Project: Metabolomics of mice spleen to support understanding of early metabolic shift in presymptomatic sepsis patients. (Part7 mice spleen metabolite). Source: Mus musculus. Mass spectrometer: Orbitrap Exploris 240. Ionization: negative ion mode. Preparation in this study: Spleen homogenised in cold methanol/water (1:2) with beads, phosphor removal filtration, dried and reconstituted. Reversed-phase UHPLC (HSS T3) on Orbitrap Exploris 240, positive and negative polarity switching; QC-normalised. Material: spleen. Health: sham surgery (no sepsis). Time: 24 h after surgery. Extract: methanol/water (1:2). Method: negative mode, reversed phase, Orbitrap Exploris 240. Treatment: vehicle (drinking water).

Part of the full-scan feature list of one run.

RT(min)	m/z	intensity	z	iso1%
2.57	163.847	2.2e5	-	-
2.57	187.874	1.9e5	-	-
2.57	209.834	1.9e5	-	-
2.57	165.844	8.1e4	-	-
2.57	228.846	6.8e4	-	-
2.59	119.908	8.2e4	-	-
2.62	218.939	2.7e5	-	-
2.62	298.906	2.7e5	1	7
2.62	292.871	1.4e5	-	-
2.62	256.894	1.0e5	-	-
2.62	257.819	9.7e4	-	-
2.62	208.910	9.6e4	-	-
2.62	210.958	9.2e4	-	-
2.62	275.907	9.1e4	-	-
2.62	256.963	7.1e4	-	-
2.62	210.907	6.2e4	-	-
2.62	330.917	5.4e4	-	-
2.62	311.883	5.3e4	-	-
2.63	68.996	4.0e5	-	-
2.63	228.968	2.5e5	-	-
2.63	345.966	1.8e5	-	-
2.63	217.931	1.6e5	-	-
2.63	309.989	1.5e5	-	-
2.63	227.960	1.3e5	-	-
2.63	262.015	1.0e5	-	-
2.63	253.909	9.7e4	-	-
2.63	290.010	8.8e4	-	-
2.63	234.934	7.9e4	-	-
2.63	373.890	7.3e4	-	-
2.63	312.911	6.4e4	-	-
2.63	244.004	6.1e4	-	-
2.63	260.934	5.9e4	-	-
2.63	385.891	5.7e4	-	-
2.63	250.905	5.7e4	-	-
2.63	381.943	5.6e4	-	-
2.63	322.940	5.4e4	-	-
2.63	348.888	4.9e4	-	-
2.63	219.928	4.7e4	-	-
2.64	244.963	7.6e4	-	-
2.64	220.936	7.4e4	-	-
2.64	243.062	6.3e4	-	-
2.67	304.145	1.2e5	-	-
2.67	271.057	5.4e4	-	-
2.68	197.808	1.3e5	-	-
2.68	195.811	1.1e5	-	-
2.68	289.068	5.7e4	-	-
2.68	230.843	5.4e4	-	-
2.69	199.805	5.5e4	-	-
2.72	403.105	7.7e4	-	-
2.72	358.107	6.3e4	-	-
2.72	145.941	4.6e4	-	-
2.80	123.902	1.8e5	-	-
2.80	283.856	7.1e4	-	-
2.82	238.875	1.4e5	-	-
2.82	173.926	1.2e5	-	-
2.82	213.873	1.1e5	-	-
2.82	265.890	1.0e5	-	-
2.82	123.878	9.9e4	-	-
2.82	143.884	9.4e4	-	-
2.82	242.887	7.2e4	-	-
2.82	119.908	7.0e4	-	-
2.84	148.879	9.5e4	-	-
2.85	129.867	1.6e5	-	-
2.85	210.879	6.4e4	-	-
2.87	219.863	2.1e5	-	-
2.87	189.871	1.4e5	-	-
2.87	145.881	6.5e4	1	16
2.88	100.934	3.8e5	-	-
2.88	129.936	2.9e5	-	-
2.88	116.929	2.8e5	-	-
2.88	223.902	1.5e5	-	-
2.88	144.923	1.2e5	-	-
2.88	133.907	1.2e5	-	-
2.88	293.885	1.2e5	-	-
2.88	171.879	4.8e4	-	-
2.89	463.794	5.2e4	-	-
2.92	322.045	2.8e5	1	11
2.92	220.909	7.8e4	-	-
2.94	100.934	3.8e5	-	-
2.94	308.162	1.0e5	1	20
2.94	85.947	9.3e4	-	-
2.97	263.071	1.0e5	-	-
2.99	498.785	5.3e4	1	20
2.99	145.941	5.2e4	-	-
3.00	260.125	2.5e5	1	13
3.02	102.934	7.7e4	-	-
3.04	102.949	2.8e5	-	-
3.05	68.996	4.0e5	-	-
3.05	344.031	7.2e4	-	-
3.05	345.039	4.5e4	-	-
3.08	322.003	3.5e5	1	12
3.08	129.936	2.0e5	-	-
3.09	332.031	3.5e5	1	12
3.09	311.974	3.2e5	1	9
3.09	286.026	8.3e4	-	-
3.09	275.997	6.2e4	-	-
3.09	287.034	5.1e4	-	-
3.18	240.872	4.7e4	-	-
3.23	465.787	1.3e5	1	31
3.24	453.786	6.8e4	-	-
